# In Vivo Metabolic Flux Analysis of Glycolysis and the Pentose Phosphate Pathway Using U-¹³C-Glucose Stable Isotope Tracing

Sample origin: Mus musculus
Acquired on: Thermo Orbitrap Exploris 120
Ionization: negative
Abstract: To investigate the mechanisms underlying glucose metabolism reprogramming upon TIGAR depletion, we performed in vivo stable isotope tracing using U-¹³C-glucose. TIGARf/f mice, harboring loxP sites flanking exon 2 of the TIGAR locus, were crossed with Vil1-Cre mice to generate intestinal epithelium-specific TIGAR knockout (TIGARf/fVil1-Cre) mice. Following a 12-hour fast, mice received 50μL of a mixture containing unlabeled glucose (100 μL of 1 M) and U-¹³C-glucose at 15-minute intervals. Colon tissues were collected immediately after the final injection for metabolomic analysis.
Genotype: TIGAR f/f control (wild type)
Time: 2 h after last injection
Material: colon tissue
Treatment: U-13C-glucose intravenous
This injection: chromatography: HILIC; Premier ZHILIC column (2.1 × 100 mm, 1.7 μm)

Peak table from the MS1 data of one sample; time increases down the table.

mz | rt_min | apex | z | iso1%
124.0074 | 4.30 | 1.5e6 | - | -
204.1241 | 4.30 | 3.5e5 | - | -
265.1479 | 4.31 | 3.5e5 | 1 | 15
112.0517 | 4.32 | 1.4e6 | - | -
118.0510 | 4.32 | 1.2e6 | - | -
396.2180 | 4.32 | 3.3e5 | - | -
118.0510 | 4.33 | 1.1e6 | - | -
174.0408 | 4.33 | 6.3e5 | - | -
142.9986 | 4.33 | 3.4e5 | - | -
173.0091 | 4.33 | 2.5e5 | - | -
75.0088 | 4.34 | 5.2e5 | - | -
129.0194 | 4.34 | 7.7e5 | - | -
168.9894 | 4.34 | 3.8e5 | - | -
175.0248 | 4.35 | 1.7e6 | - | -
75.0088 | 4.36 | 6.6e5 | - | -
134.0472 | 4.36 | 3.7e5 | - | -
74.0247 | 4.36 | 7.6e5 | - | -
154.9474 | 4.36 | 7.4e5 | - | -
165.0404 | 4.36 | 5.3e5 | - | -
124.0074 | 4.37 | 1.1e6 | - | -
196.9943 | 4.37 | 2.4e5 | - | -
179.0561 | 4.37 | 1.0e6 | - | -
173.0091 | 4.37 | 6.4e5 | - | -
172.9579 | 4.37 | 5.2e5 | - | -
92.0345 | 4.37 | 4.0e5 | - | -
236.9769 | 4.37 | 3.7e5 | - | -
259.0129 | 4.37 | 1.8e6 | 1 | 9
142.9986 | 4.37 | 9.1e5 | - | -
154.9474 | 4.38 | 8.4e5 | - | -
236.9528 | 4.38 | 4.2e5 | - | -
191.0197 | 4.38 | 3.3e5 | 1 | 9
117.9287 | 4.39 | 7.7e5 | 1 | 8
168.9894 | 4.39 | 4.2e5 | - | -
85.0043 | 4.39 | 2.9e5 | - | -
98.9491 | 4.39 | 2.4e5 | - | -
158.9391 | 4.39 | 7.3e5 | - | -
88.0404 | 4.39 | 4.3e5 | - | -
114.9341 | 4.39 | 3.5e5 | - | -
327.1030 | 4.39 | 2.5e5 | - | -
112.0517 | 4.40 | 1.3e6 | - | -
290.9450 | 4.40 | 4.5e5 | - | -
195.9058 | 4.40 | 4.0e5 | 1 | 14
238.9688 | 4.40 | 2.5e5 | - | -
115.0037 | 4.41 | 9.2e5 | - | -
191.9838 | 4.42 | 5.8e5 | - | -
112.0517 | 4.42 | 1.3e6 | - | -
71.0138 | 4.42 | 5.3e5 | - | -
87.0087 | 4.42 | 3.6e5 | - | -
174.0170 | 4.42 | 2.5e5 | - | -
236.9713 | 4.43 | 1.5e6 | - | -
226.9964 | 4.43 | 5.0e5 | 1 | 7
99.0087 | 4.43 | 3.9e5 | - | -
208.9858 | 4.43 | 2.6e5 | - | -
124.0074 | 4.44 | 6.5e5 | - | -
74.0247 | 4.44 | 5.0e5 | - | -
179.0561 | 4.44 | 1.6e6 | - | -
129.0194 | 4.44 | 6.1e5 | - | -
75.0088 | 4.45 | 6.8e5 | 1 | 5
165.0404 | 4.45 | 6.2e5 | 1 | 12
174.0170 | 4.45 | 4.6e5 | - | -
235.9789 | 4.45 | 2.4e5 | - | -
190.9860 | 4.45 | 2.4e5 | - | -
71.0138 | 4.45 | 1.6e6 | - | -
87.0087 | 4.45 | 1.6e6 | - | -
191.9838 | 4.45 | 6.2e5 | - | -
228.0642 | 4.45 | 4.7e5 | - | -
181.0449 | 4.46 | 5.3e5 | - | -
201.0710 | 4.46 | 4.5e5 | - | -
168.9893 | 4.46 | 4.2e5 | - | -
239.0773 | 4.46 | 3.9e5 | - | -
127.0036 | 4.46 | 2.4e5 | - | -
177.0289 | 4.46 | 8.0e5 | - | -
161.0455 | 4.46 | 2.9e5 | - | -
197.0577 | 4.47 | 3.5e5 | - | -
142.9986 | 4.47 | 9.8e5 | - | -
173.0092 | 4.47 | 7.8e5 | 1 | 9
156.0279 | 4.47 | 5.5e5 | - | -
250.9845 | 4.47 | 4.5e5 | - | -
189.9656 | 4.47 | 3.5e5 | - | -
112.9880 | 4.47 | 2.4e5 | - | -
265.9954 | 4.48 | 3.9e5 | - | -
216.0364 | 4.48 | 3.0e5 | - | -
187.0977 | 4.48 | 2.9e5 | - | -
190.9635 | 4.48 | 2.5e5 | - | -
113.0244 | 4.49 | 1.8e6 | - | -
145.0617 | 4.49 | 9.1e5 | - | -
168.9893 | 4.49 | 5.7e5 | - | -
306.9745 | 4.49 | 2.8e5 | - | -
119.0171 | 4.50 | 9.2e5 | - | -
234.9915 | 4.50 | 4.1e5 | - | -
730.1786 | 4.50 | 4.1e5 | - | -
620.8113 | 4.50 | 3.0e5 | - | -
407.9743 | 4.50 | 3.0e5 | - | -
510.1827 | 4.50 | 2.8e5 | - | -
103.0037 | 4.50 | 2.4e5 | - | -
85.0295 | 4.50 | 2.0e6 | - | -
274.9501 | 4.50 | 1.9e6 | - | -
256.9395 | 4.50 | 1.4e6 | - | -
73.0295 | 4.50 | 1.0e6 | - | -
571.0528 | 4.50 | 9.2e5 | - | -
351.0569 | 4.50 | 8.0e5 | - | -
174.0171 | 4.50 | 7.4e5 | - | -
99.0088 | 4.50 | 7.1e5 | - | -
131.0350 | 4.50 | 4.8e5 | - | -
395.0207 | 4.50 | 4.0e5 | - | -
248.0532 | 4.50 | 3.6e5 | - | -
118.0138 | 4.50 | 3.5e5 | - | -
587.0266 | 4.50 | 3.3e5 | - | -
291.9635 | 4.50 | 2.7e5 | - | -
769.0673 | 4.50 | 2.6e5 | - | -
199.0644 | 4.50 | 2.5e5 | - | -
203.0866 | 4.51 | 1.5e6 | - | -
201.0710 | 4.51 | 1.3e6 | - | -
179.0383 | 4.51 | 8.8e5 | - | -
443.0573 | 4.51 | 3.0e5 | - | -
101.0244 | 4.51 | 1.9e6 | - | -
147.0685 | 4.51 | 1.2e6 | - | -
180.0415 | 4.51 | 5.7e5 | - | -
421.0753 | 4.51 | 3.9e5 | - | -
541.0900 | 4.51 | 3.6e5 | - | -
605.9886 | 4.51 | 2.6e5 | - | -
127.0037 | 4.51 | 1.3e6 | - | -
72.9931 | 4.51 | 1.1e6 | - | -
389.0127 | 4.51 | 5.1e5 | 1 | 23
129.0579 | 4.51 | 3.3e5 | - | -
620.3096 | 4.51 | 2.6e5 | - | -
359.0427 | 4.52 | 1.7e6 | 1 | 16
129.0194 | 4.52 | 9.9e5 | - | -
147.0299 | 4.52 | 6.4e5 | - | -
133.0143 | 4.52 | 6.3e5 | - | -
83.0138 | 4.52 | 5.7e5 | - | -
358.0464 | 4.52 | 4.3e5 | - | -
378.0112 | 4.52 | 3.6e5 | - | -
377.0136 | 4.52 | 2.8e5 | - | -
275.9500 | 4.52 | 2.5e5 | - | -
343.0758 | 4.52 | 7.6e5 | 1 | 30
191.0197 | 4.52 | 6.4e5 | - | -
148.0719 | 4.52 | 6.0e5 | - | -
128.0353 | 4.53 | 9.3e5 | - | -
112.0517 | 4.53 | 1.4e6 | - | -
128.0547 | 4.53 | 6.8e5 | - | -
243.9761 | 4.53 | 6.8e5 | - | -
245.9716 | 4.54 | 3.3e5 | - | -
147.0686 | 4.54 | 2.0e6 | - | -
142.9986 | 4.54 | 1.9e6 | 1 | 7
89.0244 | 4.54 | 1.5e6 | - | -
173.0092 | 4.54 | 1.3e6 | 1 | 7
148.0720 | 4.54 | 8.7e5 | 1 | 16
109.0408 | 4.54 | 5.5e5 | - | -
348.0484 | 4.54 | 5.1e5 | - | -
129.0580 | 4.54 | 3.9e5 | - | -
481.1639 | 4.54 | 2.6e5 | - | -
495.1211 | 4.54 | 2.3e5 | - | -
496.1242 | 4.54 | 2.3e5 | - | -
314.1163 | 4.55 | 2.2e6 | - | -
315.1197 | 4.55 | 1.4e6 | - | -
316.1231 | 4.55 | 7.6e5 | 1 | 36
329.0870 | 4.55 | 3.9e5 | 1 | 36
494.1171 | 4.55 | 3.8e5 | - | -
135.0299 | 4.55 | 1.3e6 | - | -
349.0518 | 4.55 | 2.4e5 | - | -
244.9740 | 4.56 | 6.1e5 | 1 | 21
230.0394 | 4.56 | 3.1e5 | - | -
167.0438 | 4.56 | 2.8e5 | - | -
195.0510 | 4.56 | 1.4e6 | - | -
198.0611 | 4.56 | 4.2e5 | - | -
220.9295 | 4.56 | 2.4e5 | 1 | 21
194.9058 | 4.56 | 4.1e5 | - | -
201.0255 | 4.57 | 1.5e6 | - | -
227.0649 | 4.57 | 1.1e6 | 1 | 24
262.0006 | 4.57 | 3.6e5 | - | -
194.9058 | 4.58 | 6.8e5 | - | -
226.9964 | 4.58 | 3.1e5 | - | -
99.0087 | 4.58 | 2.8e5 | - | -
117.9287 | 4.58 | 2.9e5 | - | -
112.0517 | 4.59 | 1.3e6 | - | -
784.1499 | 4.59 | 1.0e6 | 1 | 33
158.9391 | 4.59 | 6.8e5 | - | -
134.8947 | 4.59 | 2.6e5 | - | -
361.0907 | 4.60 | 9.7e5 | 1 | 22
321.0828 | 4.60 | 5.0e5 | 1 | 14
171.0064 | 4.60 | 3.5e5 | - | -
118.0510 | 4.60 | 2.9e5 | - | -
471.1832 | 4.60 | 8.7e5 | 1 | 44
89.0244 | 4.60 | 2.0e6 | - | -
124.0074 | 4.60 | 3.6e5 | - | -
197.0577 | 4.60 | 3.5e5 | - | -
331.1342 | 4.60 | 2.8e5 | 1 | 11
135.0299 | 4.61 | 1.9e6 | - | -
328.1242 | 4.61 | 3.6e5 | - | -
131.0462 | 4.61 | 4.1e5 | - | -
199.0644 | 4.61 | 3.0e5 | - | -
402.1647 | 4.62 | 1.4e6 | 1 | 28
168.0431 | 4.62 | 8.4e5 | - | -
492.0786 | 4.62 | 4.6e5 | - | -
168.9894 | 4.62 | 4.3e5 | - | -
671.1965 | 4.62 | 2.9e5 | - | -
265.0332 | 4.62 | 2.9e5 | - | -
887.2400 | 4.62 | 2.6e5 | - | -
175.0724 | 4.62 | 2.5e5 | - | -
195.0510 | 4.62 | 2.1e6 | - | -
259.0129 | 4.62 | 1.6e6 | 1 | 9
112.0517 | 4.62 | 1.3e6 | - | -
398.1197 | 4.62 | 6.8e5 | 1 | 16
198.0611 | 4.62 | 5.7e5 | - | -
770.3010 | 4.62 | 5.0e5 | - | -
630.1368 | 4.62 | 3.6e5 | 1 | 22
200.0678 | 4.62 | 3.0e5 | - | -
331.1277 | 4.62 | 2.3e5 | - | -
141.0169 | 4.63 | 2.2e6 | - | -
147.0299 | 4.63 | 1.2e6 | - | -
277.1405 | 4.63 | 8.4e5 | 1 | 11
113.0356 | 4.63 | 7.7e5 | 1 | 9
655.2229 | 4.63 | 6.3e5 | 1 | 25
257.0431 | 4.63 | 6.1e5 | 1 | 12
196.0544 | 4.63 | 6.0e5 | - | -
243.0770 | 4.63 | 5.4e5 | - | -
433.0552 | 4.63 | 4.9e5 | - | -
832.3014 | 4.63 | 3.5e5 | - | -
202.0788 | 4.63 | 1.4e6 | - | -
171.0064 | 4.63 | 1.0e6 | - | -
168.0431 | 4.63 | 1.0e6 | - | -
78.9590 | 4.63 | 8.5e5 | - | -
118.0510 | 4.63 | 6.2e5 | - | -
104.0353 | 4.63 | 5.0e5 | - | -
441.2031 | 4.63 | 4.7e5 | - | -
92.0345 | 4.63 | 4.2e5 | - | -
375.1537 | 4.63 | 3.8e5 | - | -
346.1271 | 4.63 | 2.7e5 | 1 | 21
319.0912 | 4.63 | 2.7e5 | - | -
152.9958 | 4.64 | 8.8e5 | - | -
299.1015 | 4.64 | 8.1e5 | 1 | 10
87.0087 | 4.64 | 8.0e5 | - | -
179.0561 | 4.64 | 7.4e5 | - | -
428.1091 | 4.64 | 7.3e5 | 1 | 12
114.0197 | 4.64 | 4.3e5 | - | -
499.1827 | 4.64 | 2.9e5 | - | -
359.0185 | 4.64 | 2.8e5 | - | -
256.0955 | 4.64 | 2.8e5 | - | -
319.1269 | 4.64 | 2.4e5 | - | -
245.0901 | 4.64 | 6.9e5 | - | -
912.3255 | 4.64 | 5.5e5 | 1 | 36
78.9582 | 4.64 | 3.0e5 | - | -
173.0931 | 4.64 | 2.9e5 | - | -
1027.4034 | 4.64 | 2.7e5 | - | -
388.1490 | 4.65 | 1.2e6 | 1 | 18
201.0711 | 4.65 | 8.3e5 | 1 | 12
203.0866 | 4.65 | 6.6e5 | - | -
228.0642 | 4.65 | 3.8e5 | - | -
102.0561 | 4.65 | 2.4e5 | - | -
145.0619 | 4.65 | 1.8e6 | - | -
195.0510 | 4.65 | 1.6e6 | - | -
114.0197 | 4.65 | 4.4e5 | - | -
197.0577 | 4.65 | 4.1e5 | - | -
245.1143 | 4.65 | 2.9e5 | 1 | 21
287.9944 | 4.65 | 2.4e5 | - | -
305.1355 | 4.65 | 9.7e5 | - | -
113.0357 | 4.65 | 9.2e5 | - | -
166.0438 | 4.65 | 3.2e5 | - | -
307.0671 | 4.66 | 1.0e6 | 1 | 15
105.0387 | 4.66 | 6.3e5 | - | -
133.0143 | 4.66 | 5.9e5 | - | -
168.0431 | 4.66 | 5.3e5 | - | -
272.0864 | 4.67 | 5.5e5 | 1 | 27
245.0755 | 4.67 | 3.4e5 | - | -
191.0673 | 4.67 | 2.5e5 | - | -
72.0091 | 4.67 | 2.3e5 | - | -
258.0707 | 4.68 | 1.4e6 | 1 | 14
187.1088 | 4.68 | 6.5e5 | - | -
265.9954 | 4.68 | 5.3e5 | 1 | 13
168.9894 | 4.68 | 4.8e5 | - | -
131.0462 | 4.68 | 1.5e6 | - | -
186.0384 | 4.68 | 3.8e5 | 1 | 11
99.0088 | 4.69 | 3.9e5 | - | -
87.0087 | 4.70 | 1.3e6 | - | -
446.1515 | 4.70 | 4.4e5 | - | -
220.9740 | 4.70 | 3.3e5 | - | -
161.0455 | 4.70 | 2.3e5 | - | -
134.8947 | 4.70 | 3.3e5 | - | -
101.0244 | 4.71 | 4.4e5 | - | -
180.0594 | 4.71 | 3.2e5 | - | -
194.9059 | 4.72 | 1.0e6 | - | -
90.0188 | 4.72 | 6.5e5 | - | -
99.0087 | 4.72 | 6.4e5 | - | -
191.9838 | 4.72 | 6.1e5 | 1 | 9
71.0138 | 4.73 | 1.5e6 | - | -
404.1046 | 4.73 | 3.3e5 | 1 | 11
377.0856 | 4.73 | 1.1e6 | 1 | 13
158.9391 | 4.73 | 7.5e5 | - | -
172.0525 | 4.73 | 6.8e5 | - | -
293.1797 | 4.74 | 3.4e5 | - | -
408.1624 | 4.74 | 2.4e5 | - | -
162.0489 | 4.74 | 2.2e6 | - | -
75.0087 | 4.74 | 1.5e6 | - | -
220.0827 | 4.74 | 1.3e6 | - | -
173.0559 | 4.74 | 1.0e6 | - | -
120.0383 | 4.74 | 8.0e5 | - | -
223.0927 | 4.74 | 7.7e5 | - | -
98.0611 | 4.74 | 7.3e5 | - | -
78.9590 | 4.74 | 6.5e5 | - | -
102.0278 | 4.74 | 5.0e5 | - | -
122.0451 | 4.74 | 3.3e5 | - | -
184.0725 | 4.74 | 3.3e5 | - | -
174.0592 | 4.74 | 3.1e5 | - | -
100.0678 | 4.74 | 3.0e5 | - | -
341.1089 | 4.74 | 3.0e5 | - | -
526.1080 | 4.74 | 2.9e5 | - | -
100.0404 | 4.74 | 2.7e5 | - | -
121.0417 | 4.74 | 2.4e5 | - | -
317.1289 | 4.75 | 2.1e6 | - | -
172.0526 | 4.75 | 1.7e6 | - | -
96.9696 | 4.75 | 1.6e6 | - | -
293.0983 | 4.75 | 1.2e6 | - | -
171.0492 | 4.75 | 9.2e5 | - | -
327.0868 | 4.75 | 6.7e5 | - | -
173.0932 | 4.75 | 6.5e5 | - | -
221.0860 | 4.75 | 5.8e5 | - | -
123.0484 | 4.75 | 5.8e5 | - | -
222.0894 | 4.75 | 5.2e5 | - | -
294.1017 | 4.75 | 5.2e5 | - | -
166.9752 | 4.75 | 4.0e5 | - | -
175.0626 | 4.75 | 3.8e5 | - | -
226.1028 | 4.75 | 3.5e5 | - | -
72.0090 | 4.75 | 3.1e5 | - | -
299.1182 | 4.75 | 2.5e5 | - | -
225.0995 | 4.75 | 2.5e5 | - | -
156.9909 | 4.75 | 2.4e5 | - | -
265.1479 | 4.75 | 1.4e6 | 1 | 19
278.9814 | 4.75 | 1.2e6 | - | -
295.1050 | 4.75 | 5.9e5 | - | -
192.0231 | 4.75 | 4.8e5 | - | -
92.0345 | 4.75 | 4.4e5 | - | -
146.0652 | 4.75 | 4.1e5 | - | -
199.0013 | 4.75 | 3.7e5 | - | -
127.0513 | 4.75 | 3.7e5 | - | -
128.0353 | 4.75 | 3.5e5 | - | -
112.0121 | 4.75 | 3.0e5 | - | -
209.0303 | 4.75 | 2.7e5 | - | -
142.0511 | 4.75 | 2.6e5 | - | -
113.0357 | 4.76 | 8.0e5 | - | -
113.0244 | 4.76 | 7.2e5 | - | -
232.0939 | 4.76 | 6.8e5 | - | -
296.1083 | 4.76 | 5.8e5 | - | -
222.0620 | 4.76 | 5.7e5 | - | -
471.9566 | 4.76 | 2.5e5 | - | -
182.0662 | 4.76 | 2.2e6 | - | -
185.0762 | 4.76 | 2.1e6 | - | -
178.0721 | 4.76 | 1.6e6 | 1 | 13
145.0619 | 4.76 | 1.6e6 | - | -
118.0510 | 4.76 | 1.5e6 | - | -
73.0295 | 4.76 | 1.4e6 | - | -
298.0238 | 4.76 | 7.2e5 | - | -
133.0143 | 4.76 | 6.8e5 | - | -
183.0695 | 4.76 | 6.3e5 | - | -
294.9969 | 4.76 | 5.9e5 | - | -
184.0728 | 4.76 | 5.7e5 | - | -
88.0404 | 4.76 | 5.3e5 | - | -
284.0988 | 4.76 | 5.1e5 | - | -
366.1089 | 4.76 | 4.9e5 | - | -
173.0091 | 4.76 | 4.4e5 | - | -
143.0350 | 4.76 | 3.9e5 | - | -
154.0622 | 4.76 | 3.8e5 | - | -
317.9768 | 4.76 | 3.7e5 | - | -
146.0823 | 4.76 | 3.0e5 | - | -
293.1753 | 4.76 | 3.0e5 | - | -
398.9818 | 4.76 | 3.0e5 | - | -
235.9788 | 4.76 | 2.9e5 | - | -
245.0974 | 4.76 | 2.8e5 | - | -
484.9985 | 4.76 | 2.7e5 | - | -
405.2679 | 4.76 | 2.4e5 | - | -
359.1194 | 4.77 | 2.2e6 | 1 | 11
75.0088 | 4.77 | 2.0e6 | - | -
367.1052 | 4.77 | 1.9e6 | 1 | 13
201.0710 | 4.77 | 1.9e6 | - | -
237.0915 | 4.77 | 1.7e6 | - | -
97.0295 | 4.77 | 1.3e6 | - | -
244.1302 | 4.77 | 7.9e5 | - | -
81.0346 | 4.77 | 4.5e5 | - | -
160.0615 | 4.77 | 4.5e5 | - | -
166.0544 | 4.77 | 4.4e5 | - | -
95.0138 | 4.77 | 4.2e5 | - | -
417.5714 | 4.77 | 4.0e5 | - | -
486.9994 | 4.77 | 3.9e5 | - | -
131.0350 | 4.77 | 3.5e5 | - | -
199.1088 | 4.77 | 3.3e5 | - | -
193.0353 | 4.77 | 3.3e5 | - | -
105.0193 | 4.77 | 3.1e5 | - | -
226.1197 | 4.77 | 3.1e5 | - | -
321.0494 | 4.77 | 3.0e5 | - | -
412.9332 | 4.77 | 2.7e5 | - | -
493.9386 | 4.77 | 2.6e5 | - | -
221.0123 | 4.77 | 2.3e5 | - | -
135.0299 | 4.77 | 1.9e6 | 1 | 8
195.0510 | 4.77 | 1.5e6 | - | -
117.9287 | 4.77 | 8.8e5 | - | -
114.0197 | 4.77 | 4.8e5 | - | -
114.9341 | 4.77 | 4.3e5 | - | -
411.9356 | 4.77 | 4.2e5 | - | -
145.0143 | 4.77 | 3.5e5 | - | -
198.0610 | 4.77 | 3.5e5 | - | -
